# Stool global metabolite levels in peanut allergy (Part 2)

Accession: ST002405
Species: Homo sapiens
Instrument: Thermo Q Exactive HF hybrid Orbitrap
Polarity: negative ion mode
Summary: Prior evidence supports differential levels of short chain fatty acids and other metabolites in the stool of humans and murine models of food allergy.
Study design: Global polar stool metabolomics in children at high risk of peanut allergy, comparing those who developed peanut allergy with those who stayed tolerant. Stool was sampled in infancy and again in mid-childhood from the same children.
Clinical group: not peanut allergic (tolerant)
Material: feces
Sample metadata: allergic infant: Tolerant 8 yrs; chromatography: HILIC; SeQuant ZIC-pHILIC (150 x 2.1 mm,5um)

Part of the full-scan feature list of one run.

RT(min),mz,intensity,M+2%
9.61,121.0287,1.1e5,-
9.61,257.1141,1.1e5,-
9.61,121.5592,8.0e4,-
9.61,240.0877,7.6e4,-
9.61,179.4942,7.3e4,-
9.61,180.6408,6.8e4,-
9.61,91.0381,6.7e4,-
9.61,258.1096,6.2e4,-
9.61,339.0932,5.6e4,-
9.61,308.0781,5.6e4,-
9.61,199.1699,5.4e4,-
9.61,294.0915,4.9e4,-
9.61,268.0828,4.8e4,-
9.61,276.0545,4.4e4,-
9.63,395.1205,2.3e5,-
9.63,203.0920,2.3e5,-
9.63,135.0292,2.3e5,-
9.63,117.0549,1.1e5,-
9.63,128.0711,9.1e4,-
9.63,201.0401,6.3e4,-
9.63,169.0138,5.8e4,-
9.63,232.1302,5.3e4,-
9.63,234.0982,4.8e4,-
9.63,165.0552,4.7e4,-
9.63,253.1196,4.7e4,-
9.66,458.1164,2.0e5,-
9.66,212.0561,1.1e5,-
9.66,301.1043,9.5e4,-
9.66,220.0823,8.7e4,-
9.66,389.0950,8.3e4,-
9.66,171.1386,7.0e4,-
9.66,102.0551,7.0e4,-
9.66,255.0625,6.9e4,-
9.66,303.0657,6.6e4,-
9.66,425.1063,6.5e4,-
9.66,162.0766,5.9e4,-
9.66,92.0206,5.7e4,-
9.66,262.0393,5.0e4,-
9.66,298.0570,4.9e4,-
9.66,229.0351,4.4e4,-
9.66,343.1009,4.4e4,-
9.68,217.1077,1.5e5,-
9.68,258.0619,1.5e5,-
9.68,86.0362,1.5e5,-
9.68,239.1034,1.4e5,-
9.68,413.1429,1.3e5,-
9.68,370.0769,1.1e5,-
9.68,163.0608,8.5e4,-
9.68,95.9792,8.3e4,-
9.68,308.0989,6.4e4,-
9.68,153.0300,5.8e4,-
9.68,113.0236,5.7e4,-
9.68,184.0609,5.5e4,-
9.68,321.0651,4.7e4,-
9.71,224.0674,1.8e5,-
9.71,370.1002,1.4e5,-
9.71,91.0390,1.0e5,-
9.71,286.1884,7.1e4,-
9.71,147.0293,6.9e4,-
9.71,122.0240,5.9e4,-
9.71,337.1038,5.6e4,-
9.71,129.0550,5.5e4,-
9.71,162.0768,5.4e4,-
9.71,103.0391,4.6e4,-
9.71,348.0950,4.5e4,-
9.71,90.0267,4.4e4,-
9.74,316.1514,1.1e5,-
9.74,291.0723,9.1e4,-
9.74,157.0863,8.5e4,-
9.74,387.1408,8.0e4,-
9.74,277.0565,7.2e4,-
9.74,135.0444,7.1e4,-
9.74,132.0659,6.9e4,-
9.74,183.0154,6.9e4,-
9.74,244.0824,6.8e4,-
9.74,124.0139,5.9e4,-
9.74,80.0107,5.8e4,-
9.74,292.1671,5.1e4,-
9.77,251.0034,1.9e5,-
9.77,357.0314,1.6e5,-
9.77,217.0463,1.3e5,-
9.77,196.0724,1.3e5,-
9.77,129.0185,1.2e5,-
9.77,111.0191,1.1e5,-
9.77,230.0166,1.1e5,-
9.77,267.0723,1.0e5,-
9.77,117.0549,9.2e4,-
9.77,336.0464,8.5e4,-
9.77,238.0719,8.4e4,-
9.77,274.0933,8.3e4,-
9.77,85.0284,7.7e4,-
9.77,167.5337,7.2e4,-
9.77,166.5096,7.1e4,-
9.77,256.0827,7.1e4,-
9.77,483.1481,6.5e4,-
9.77,385.0747,6.0e4,-
9.77,357.1401,5.8e4,-
9.77,283.0831,5.7e4,-
9.77,388.1104,5.2e4,-
9.77,334.9372,4.6e4,-
